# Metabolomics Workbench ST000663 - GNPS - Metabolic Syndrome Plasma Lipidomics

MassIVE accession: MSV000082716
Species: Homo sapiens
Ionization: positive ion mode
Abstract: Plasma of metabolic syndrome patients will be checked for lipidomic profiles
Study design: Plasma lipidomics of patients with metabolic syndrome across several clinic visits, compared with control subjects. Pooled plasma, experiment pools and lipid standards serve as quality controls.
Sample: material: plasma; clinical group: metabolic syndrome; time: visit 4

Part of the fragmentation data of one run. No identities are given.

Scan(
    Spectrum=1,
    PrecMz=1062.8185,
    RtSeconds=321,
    mass=np.array([184.0743,429.3658,664.4706,701.5545,712.5186,712.5584,723.5371,724.5466,1002.5056,1062.8135]),
    rel_int=np.array([0.135,0.031,0.044,0.603,0.029,0.058,0.533,0.052,0.041,1.000])
)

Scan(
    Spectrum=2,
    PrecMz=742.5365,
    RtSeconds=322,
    mass=np.array([88.1139,184.0726,219.1756,352.3573,429.3680,524.4823,601.5009,601.5372,682.4661,683.4225,683.4520,684.4379,684.6077,707.5626,711.5446,723.5477,725.5058,742.5276]),
    rel_int=np.array([0.010,0.135,0.009,0.109,0.013,0.012,0.013,0.011,0.014,0.016,0.014,0.019,0.009,0.012,0.017,0.014,0.018,1.000])
)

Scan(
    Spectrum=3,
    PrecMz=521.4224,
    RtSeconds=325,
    mass=np.array([59.0616,59.0720,89.0609,171.1363,427.3558,445.3680,503.3993,521.4302]),
    rel_int=np.array([0.420,0.337,0.110,0.076,0.241,0.862,0.393,1.000])
)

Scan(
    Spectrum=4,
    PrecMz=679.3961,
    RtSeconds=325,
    mass=np.array([59.0641,184.0745,185.0767,621.3505,679.3968]),
    rel_int=np.array([0.071,0.147,0.042,0.112,1.000])
)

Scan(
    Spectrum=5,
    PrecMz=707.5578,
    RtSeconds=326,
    mass=np.array([184.0737,185.0770,518.4867,524.4877,524.5063,648.4864,690.5536,707.5553]),
    rel_int=np.array([0.116,0.022,0.024,0.012,0.088,0.238,0.021,1.000])
)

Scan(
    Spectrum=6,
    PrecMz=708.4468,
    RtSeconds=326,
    mass=np.array([88.1133,184.0791,345.8652,415.1798,494.4967,506.4975,524.5006,525.5096,621.3510,642.4135,648.4826,668.4769,678.5087,702.5765,708.4434]),
    rel_int=np.array([0.180,0.011,0.031,0.008,0.009,0.051,0.038,0.038,0.195,0.031,0.031,0.011,0.032,0.016,1.000])
)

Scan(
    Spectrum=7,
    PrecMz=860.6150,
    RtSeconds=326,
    mass=np.array([184.0762,262.2535,264.2676,413.2632,414.2699,469.3138,470.3640,500.4781,518.4915,536.5075,680.5511,798.4892,800.5202,808.5074,842.5914,842.6240,860.6130]),
    rel_int=np.array([0.121,0.131,0.101,0.187,0.152,0.029,0.074,0.109,0.717,0.103,0.038,0.061,0.190,0.031,0.493,0.112,1.000])
)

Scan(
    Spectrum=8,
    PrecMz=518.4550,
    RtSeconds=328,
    mass=np.array([88.1128,167.0697,371.2413,399.2762,406.2594,421.3657,431.3477,438.3725,488.2433,518.4520]),
    rel_int=np.array([0.477,0.056,0.059,0.037,0.025,0.139,0.253,0.081,0.054,1.000])
)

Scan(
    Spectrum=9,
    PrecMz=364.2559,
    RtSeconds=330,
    mass=np.array([162.9472,162.9672,180.9572,184.0682,218.9501,250.2538,329.2577,355.2529,364.2544]),
    rel_int=np.array([0.290,0.074,0.094,0.087,0.069,0.074,0.042,0.427,1.000])
)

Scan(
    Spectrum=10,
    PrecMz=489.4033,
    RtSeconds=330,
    mass=np.array([59.0639,165.0928,489.4085]),
    rel_int=np.array([0.305,0.099,1.000])
)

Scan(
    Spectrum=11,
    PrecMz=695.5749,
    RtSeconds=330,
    mass=np.array([512.4984,580.5249,636.4883,693.3425]),
    rel_int=np.array([0.419,0.470,1.000,0.059])
)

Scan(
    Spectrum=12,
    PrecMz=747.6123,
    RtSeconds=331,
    mass=np.array([184.0734,689.5558]),
    rel_int=np.array([0.469,1.000])
)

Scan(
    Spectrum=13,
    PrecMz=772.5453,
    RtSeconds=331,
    mass=np.array([184.0744,529.4814,652.4394,653.4733,712.5408,720.5429,737.5267,770.0831,772.5452]),
    rel_int=np.array([0.140,0.013,0.007,0.026,0.123,0.008,0.007,0.009,1.000])
)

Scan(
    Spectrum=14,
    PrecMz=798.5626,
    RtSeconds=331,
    mass=np.array([149.0228,167.0346,184.0729,279.1539,391.2839,615.4921,795.9935,798.5558]),
    rel_int=np.array([0.019,0.006,0.122,0.007,0.103,0.006,0.007,1.000])
)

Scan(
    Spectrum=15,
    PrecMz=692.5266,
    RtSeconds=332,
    mass=np.array([184.0731,185.0776,186.0765,187.0824,674.5335]),
    rel_int=np.array([1.000,0.274,0.212,0.094,0.048])
)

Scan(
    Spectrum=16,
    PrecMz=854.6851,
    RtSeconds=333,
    mass=np.array([149.0231,167.0329,279.1575,391.2838,429.3713,854.6768]),
    rel_int=np.array([0.153,0.051,0.091,1.000,0.310,0.095])
)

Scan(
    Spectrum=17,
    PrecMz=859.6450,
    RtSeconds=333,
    mass=np.array([413.2644,469.3640,859.6420]),
    rel_int=np.array([1.000,0.175,0.575])
)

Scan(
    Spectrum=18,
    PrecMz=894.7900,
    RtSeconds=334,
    mass=np.array([165.0902,429.3705,430.3734,431.3614]),
    rel_int=np.array([0.062,1.000,0.940,0.042])
)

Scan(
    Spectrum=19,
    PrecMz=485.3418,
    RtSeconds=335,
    mass=np.array([59.0681,216.9687,233.0297,302.9700,432.2769,467.3431,485.3407]),
    rel_int=np.array([0.036,0.101,0.048,0.109,0.102,0.102,1.000])
)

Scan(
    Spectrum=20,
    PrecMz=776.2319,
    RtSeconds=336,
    mass=np.array([184.0730,223.0638,266.9984,281.0509,297.0803,299.0608,341.0170,355.0712,359.0281,371.1020,415.0399,429.0896,445.1183,503.1064,519.1384,730.5327,741.1965,776.2266]),
    rel_int=np.array([0.049,0.063,0.040,0.137,0.051,0.028,0.125,0.402,0.032,0.385,0.022,0.191,0.214,0.133,0.056,0.055,0.155,1.000])
)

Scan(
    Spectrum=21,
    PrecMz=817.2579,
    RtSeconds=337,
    mass=np.array([59.0656,184.0714,219.1748,233.1918,318.1782,362.1799,502.3341,730.5161,730.5311,752.5013,754.5294,758.5679,785.9932,787.0080,795.0148,800.5438,804.5468,817.2559]),
    rel_int=np.array([0.102,0.037,0.153,0.064,0.039,0.031,0.028,0.059,0.135,0.026,0.043,0.077,0.131,0.035,0.026,0.027,0.044,1.000])
)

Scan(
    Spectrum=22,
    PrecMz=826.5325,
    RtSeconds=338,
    mass=np.array([184.0730,621.4891,643.4686,766.4854,767.4599,808.5856,826.5295]),
    rel_int=np.array([0.031,0.014,0.147,0.008,0.140,0.043,1.000])
)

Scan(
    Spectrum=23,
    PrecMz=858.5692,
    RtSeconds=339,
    mass=np.array([59.0629,184.0643,184.0726,262.0461,262.0638,673.4588,675.5425,685.0581,798.3945,798.5461,814.5009,828.4816,858.5670]),
    rel_int=np.array([0.025,0.010,0.052,0.018,0.024,0.010,0.038,0.039,0.021,0.021,0.039,0.042,1.000])
)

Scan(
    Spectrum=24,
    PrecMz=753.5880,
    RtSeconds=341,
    mass=np.array([146.9809,184.0734,548.4736,569.4521,570.4554,574.5282,693.4433,694.4451,753.5841]),
    rel_int=np.array([0.022,0.379,0.033,0.019,0.130,0.018,0.021,0.174,1.000])
)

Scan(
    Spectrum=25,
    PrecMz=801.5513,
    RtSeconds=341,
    mass=np.array([203.1430,219.1741,728.4596,784.5217,801.5461]),
    rel_int=np.array([0.060,1.000,0.075,0.360,0.579])
)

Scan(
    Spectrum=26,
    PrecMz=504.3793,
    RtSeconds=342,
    mass=np.array([73.0307,101.0561,138.1270,156.1383,220.1137,238.1192,238.1386,261.9621,325.3091,339.9999,385.2453,407.3352,422.4094,424.3592,469.4065,504.3766]),
    rel_int=np.array([0.039,0.046,0.102,0.128,0.197,0.345,0.053,0.019,0.114,0.085,0.068,0.070,0.260,0.095,0.100,1.000])
)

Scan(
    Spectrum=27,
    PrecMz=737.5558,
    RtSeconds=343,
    mass=np.array([184.0750,554.4863,678.4786,737.5511]),
    rel_int=np.array([0.070,0.144,0.202,1.000])
)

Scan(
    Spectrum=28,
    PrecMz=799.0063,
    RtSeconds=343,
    mass=np.array([149.0223,184.0719,261.1434,279.1591,391.2861,738.5605,763.5825,768.0231,769.0169]),
    rel_int=np.array([0.265,0.748,0.119,0.298,1.000,0.268,0.136,0.136,0.171])
)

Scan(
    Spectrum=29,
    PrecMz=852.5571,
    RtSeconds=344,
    mass=np.array([69.0453,146.9849,184.0733,611.5824,647.4996,669.4485,669.4879,793.4426,793.4728,793.5084,852.5464]),
    rel_int=np.array([0.017,0.009,0.035,0.007,0.017,0.005,0.122,0.019,0.119,0.011,1.000])
)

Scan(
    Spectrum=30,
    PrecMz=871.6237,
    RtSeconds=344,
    mass=np.array([88.0790,88.1135,184.0746,185.0777,577.5228,577.5427,611.5178,756.5576,784.5599,871.6214]),
    rel_int=np.array([0.015,0.152,0.026,0.011,0.043,0.007,0.028,0.089,0.034,1.000])
)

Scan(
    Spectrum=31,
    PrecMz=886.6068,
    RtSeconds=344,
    mass=np.array([102.1294,103.0855,219.1731,886.6093]),
    rel_int=np.array([0.062,0.209,0.046,1.000])
)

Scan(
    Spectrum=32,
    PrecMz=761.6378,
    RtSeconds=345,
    mass=np.array([184.0736,703.5706,761.6332]),
    rel_int=np.array([0.324,1.000,0.068])
)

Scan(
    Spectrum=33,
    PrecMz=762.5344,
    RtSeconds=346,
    mass=np.array([184.0737,185.0777,476.3063,573.5068,577.5266,579.4907,579.5139,621.4587,621.4841,686.5681,703.5012,703.5875,704.5748,757.5513]),
    rel_int=np.array([0.523,0.066,0.132,0.068,0.082,0.143,0.041,0.055,0.532,0.045,0.060,0.150,1.000,0.047])
)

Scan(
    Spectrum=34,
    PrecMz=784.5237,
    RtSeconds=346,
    mass=np.array([184.0740,185.0750,186.0764,219.1754,601.4766,756.5494,757.5843,769.5685,780.5421,780.5838]),
    rel_int=np.array([1.000,0.133,0.156,0.901,0.049,0.055,0.073,0.073,0.212,0.055])
)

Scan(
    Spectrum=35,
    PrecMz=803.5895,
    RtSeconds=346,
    mass=np.array([219.1747,220.1783,221.1806,786.5292]),
    rel_int=np.array([1.000,0.736,0.184,0.252])
)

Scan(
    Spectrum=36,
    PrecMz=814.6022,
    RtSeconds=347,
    mass=np.array([184.0738,756.5510,814.5981]),
    rel_int=np.array([0.129,1.000,0.184])
)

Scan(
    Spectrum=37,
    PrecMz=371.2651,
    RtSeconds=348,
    mass=np.array([86.0984,109.1033,118.9173,136.9347,162.9468,180.9519,180.9646,184.0718,198.9672,222.0182,240.0303,240.0379,252.1509,264.2683,362.2592,371.2647]),
    rel_int=np.array([0.041,0.017,0.063,0.033,0.252,0.055,0.018,0.031,0.016,0.052,0.038,0.016,0.028,0.201,0.369,1.000])
)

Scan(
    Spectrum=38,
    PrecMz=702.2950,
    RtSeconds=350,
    mass=np.array([184.0713,355.0810,371.0918]),
    rel_int=np.array([1.000,0.266,0.136])
)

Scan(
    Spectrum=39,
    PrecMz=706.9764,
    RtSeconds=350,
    mass=np.array([184.0735,185.0764,186.0776,187.0799,688.5725]),
    rel_int=np.array([1.000,0.458,0.388,0.054,0.050])
)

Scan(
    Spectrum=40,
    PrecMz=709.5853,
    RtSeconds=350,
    mass=np.array([184.0699,496.5106,526.5178,650.5054,709.5820]),
    rel_int=np.array([0.019,0.045,0.173,0.285,1.000])
)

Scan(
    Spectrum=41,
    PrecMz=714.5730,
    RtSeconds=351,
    mass=np.array([184.0730,520.5110,542.4864,573.4852,666.4837,703.5729]),
    rel_int=np.array([0.516,0.053,0.299,0.249,0.527,1.000])
)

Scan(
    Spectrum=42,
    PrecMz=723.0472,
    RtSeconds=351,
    mass=np.array([264.2672,280.2609,346.0140,418.2033,462.7970,463.3109,502.4988,503.5009,520.5105,521.5129,638.4297,656.4322,682.4485,683.4529,693.0099,693.5128,697.4905,723.0494]),
    rel_int=np.array([0.016,0.029,0.014,0.009,0.021,0.011,0.102,0.019,0.091,0.033,0.012,0.011,0.042,0.013,0.038,0.072,0.008,1.000])
)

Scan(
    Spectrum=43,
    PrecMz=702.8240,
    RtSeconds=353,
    mass=np.array([184.0733]),
    rel_int=np.array([1.000])
)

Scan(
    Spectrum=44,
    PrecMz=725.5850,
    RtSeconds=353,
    mass=np.array([542.4879,666.4808]),
    rel_int=np.array([0.626,1.000])
)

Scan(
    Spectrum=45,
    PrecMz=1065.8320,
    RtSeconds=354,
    mass=np.array([184.0742,520.3431,666.4592,666.4872,703.5688,725.5571,782.5597,782.5846,1065.8412]),
    rel_int=np.array([0.272,0.042,0.048,0.070,1.000,0.687,0.273,0.097,0.874])
)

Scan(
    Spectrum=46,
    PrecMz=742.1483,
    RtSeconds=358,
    mass=np.array([184.0725,185.0740,503.2851,503.5068,666.4894,682.4674,703.5543,725.5549,726.5517]),
    rel_int=np.array([1.000,0.110,0.042,0.042,0.080,0.130,0.148,0.084,0.101])
)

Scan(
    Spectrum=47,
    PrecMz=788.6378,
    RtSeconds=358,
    mass=np.array([184.0736,185.0768,502.3373,599.5035,603.5320,605.5053,647.5020,728.5066,728.5282,729.4973,729.5867,730.5906,776.5800,777.5789,782.5544,782.5802,783.5709,783.6032]),
    rel_int=np.array([0.827,0.062,0.065,0.139,0.668,0.099,0.770,0.069,0.057,0.120,0.083,1.000,0.281,0.186,0.083,0.067,0.101,0.048])
)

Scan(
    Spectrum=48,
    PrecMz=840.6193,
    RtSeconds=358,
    mass=np.array([184.0730,782.5662,840.6164]),
    rel_int=np.array([0.130,1.000,0.179])
)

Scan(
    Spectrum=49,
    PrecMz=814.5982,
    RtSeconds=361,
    mass=np.array([184.0735,627.5337,628.5357,629.5410,673.5191,754.5333,756.5522,779.5431]),
    rel_int=np.array([0.526,0.098,0.139,0.638,0.137,0.124,1.000,0.094])
)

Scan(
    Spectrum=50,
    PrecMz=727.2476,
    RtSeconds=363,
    mass=np.array([184.0733,543.4939,585.4830,667.4703,667.4940,668.5117]),
    rel_int=np.array([1.000,0.612,0.272,0.097,0.194,0.485])
)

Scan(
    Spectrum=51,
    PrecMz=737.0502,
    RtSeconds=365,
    mass=np.array([86.0968,184.0737,185.0759,186.0783,187.0786,504.5168,522.5127,522.5304,523.5303,528.5040,553.5413,677.5350,682.4312,701.5574,707.5137,707.5473,734.7068]),
    rel_int=np.array([0.085,1.000,0.311,0.365,0.042,0.311,0.339,0.176,0.616,0.177,0.109,0.200,0.181,0.041,0.266,0.123,0.083])
)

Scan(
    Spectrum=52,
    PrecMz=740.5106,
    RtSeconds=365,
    mass=np.array([184.0730,599.5013,681.5009]),
    rel_int=np.array([0.507,1.000,0.063])
)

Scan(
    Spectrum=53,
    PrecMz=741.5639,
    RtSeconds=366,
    mass=np.array([184.0737,185.0753,599.5045,600.5071,682.5209,732.5625,733.5561,741.5558]),
    rel_int=np.array([0.244,0.026,0.029,0.367,0.017,0.021,0.022,1.000])
)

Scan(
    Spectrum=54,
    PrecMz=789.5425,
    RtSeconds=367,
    mass=np.array([184.0735,417.2290,476.3094,477.3113,478.2784,478.3293,479.3250,550.3102,550.3323,551.3105,603.5307,604.5303,623.5258,648.4946,660.9193,661.9477,771.5247,789.5477]),
    rel_int=np.array([0.098,0.029,0.043,0.031,0.023,0.156,0.035,0.008,0.079,0.075,0.044,0.035,0.035,0.109,0.082,0.027,0.079,1.000])
)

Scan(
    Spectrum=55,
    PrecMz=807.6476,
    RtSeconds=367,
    mass=np.array([125.0006,184.0739,185.0766,804.9787]),
    rel_int=np.array([0.069,1.000,0.363,0.166])
)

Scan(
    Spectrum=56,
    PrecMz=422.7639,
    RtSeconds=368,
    mass=np.array([163.0154,295.1935,367.1942,419.2484,422.7636]),
    rel_int=np.array([0.053,0.054,1.000,0.043,0.267])
)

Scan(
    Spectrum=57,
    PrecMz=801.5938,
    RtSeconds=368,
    mass=np.array([184.0721,185.0770,219.1744,478.3226,550.3321,673.4243,741.5571,741.5994]),
    rel_int=np.array([0.716,0.171,1.000,0.147,0.042,0.140,0.098,0.049])
)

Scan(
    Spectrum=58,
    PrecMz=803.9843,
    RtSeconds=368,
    mass=np.array([184.0733,185.0760,413.2635,782.5678,783.5713,784.5805]),
    rel_int=np.array([0.852,0.097,0.082,1.000,0.931,0.068])
)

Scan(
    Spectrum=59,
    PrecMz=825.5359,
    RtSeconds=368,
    mass=np.array([184.0737,185.0745,367.1862,478.3262,514.3009,550.3273,623.5128,661.4174,697.4250,712.2745,766.5298,766.5786,767.5500,785.4258,806.5726,807.5811,808.5725,825.5416]),
    rel_int=np.array([0.072,0.024,0.016,0.121,0.017,0.126,0.057,0.014,0.059,0.013,0.013,0.010,0.013,0.010,0.022,0.038,0.111,1.000])
)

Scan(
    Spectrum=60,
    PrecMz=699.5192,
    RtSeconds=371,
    mass=np.array([119.0855,120.0900,682.4722]),
    rel_int=np.array([0.165,0.053,1.000])
)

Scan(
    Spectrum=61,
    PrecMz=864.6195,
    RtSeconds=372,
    mass=np.array([184.0718,478.3222,522.4949,526.3183,526.3546,540.5226,540.5560,628.5281,629.5652,630.5430,804.5139,804.5459,806.5490,806.5748,864.6288]),
    rel_int=np.array([0.264,0.054,0.141,0.057,0.085,0.388,0.057,0.248,0.062,0.155,0.105,0.149,0.246,1.000,0.527])
)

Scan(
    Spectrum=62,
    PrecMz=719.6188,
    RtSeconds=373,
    mass=np.array([125.0016,184.0728,185.0764,186.0771]),
    rel_int=np.array([0.043,1.000,0.310,0.123])
)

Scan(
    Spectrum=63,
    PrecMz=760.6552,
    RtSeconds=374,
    mass=np.array([124.9999,184.0731,185.0761,186.0775,758.1302]),
    rel_int=np.array([0.060,1.000,0.537,0.260,0.106])
)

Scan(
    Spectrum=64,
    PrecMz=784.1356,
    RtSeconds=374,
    mass=np.array([124.9999,184.0734,185.0764]),
    rel_int=np.array([0.050,1.000,0.187])
)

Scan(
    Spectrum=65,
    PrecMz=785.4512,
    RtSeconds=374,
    mass=np.array([184.0728,185.0759,186.0770]),
    rel_int=np.array([1.000,0.345,0.211])
)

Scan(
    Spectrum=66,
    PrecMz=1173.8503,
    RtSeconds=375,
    mass=np.array([184.0740,758.5633,759.5635,759.5902,780.5625,781.5404,782.5644,783.5633,806.5787,807.5726,808.5673,808.5930,1173.8385]),
    rel_int=np.array([0.116,0.332,0.146,0.047,0.053,0.042,1.000,0.619,0.078,0.059,0.055,0.040,0.067])
)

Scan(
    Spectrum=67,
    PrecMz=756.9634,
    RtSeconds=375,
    mass=np.array([184.0728,185.0772]),
    rel_int=np.array([1.000,0.084])
)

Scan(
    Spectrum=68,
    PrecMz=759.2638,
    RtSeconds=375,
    mass=np.array([86.0982,125.0000,184.0729,185.0753,756.1270]),
    rel_int=np.array([0.044,0.086,1.000,0.083,0.044])
)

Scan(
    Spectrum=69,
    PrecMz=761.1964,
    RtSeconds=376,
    mass=np.array([124.9996,184.0733,185.0762,186.0776]),
    rel_int=np.array([0.049,1.000,0.324,0.138])
)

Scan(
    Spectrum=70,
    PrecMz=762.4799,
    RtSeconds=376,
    mass=np.array([125.0002,184.0737,185.0761,186.0770,187.0786]),
    rel_int=np.array([0.054,1.000,0.471,0.390,0.090])
)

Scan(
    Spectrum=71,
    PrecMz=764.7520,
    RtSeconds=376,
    mass=np.array([579.5323,623.5006]),
    rel_int=np.array([0.511,1.000])
)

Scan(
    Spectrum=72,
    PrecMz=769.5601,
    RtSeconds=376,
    mass=np.array([184.0716,185.0754,502.3194,579.5235,597.4799,623.5067,721.4616,721.4823,758.5633,759.5624,759.5898,760.5676,761.5787,762.5781,769.5714]),
    rel_int=np.array([0.662,0.157,0.042,0.081,0.105,0.103,0.060,0.055,1.000,0.408,0.323,0.813,0.642,0.422,0.543])
)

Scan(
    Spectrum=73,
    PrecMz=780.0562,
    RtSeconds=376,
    mass=np.array([184.0728,185.0751,758.5681,759.5701,760.5725]),
    rel_int=np.array([0.552,0.048,0.972,1.000,0.316])
)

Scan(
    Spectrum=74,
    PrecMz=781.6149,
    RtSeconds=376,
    mass=np.array([146.9825,184.0730,576.5003,579.5259,597.4857,598.4885,722.4798,745.4739,758.5573,759.5646,760.5553,761.5717,764.5378,781.6094]),
    rel_int=np.array([0.021,0.442,0.038,0.022,0.037,0.155,0.199,0.018,0.070,0.038,0.046,0.044,0.019,1.000])
)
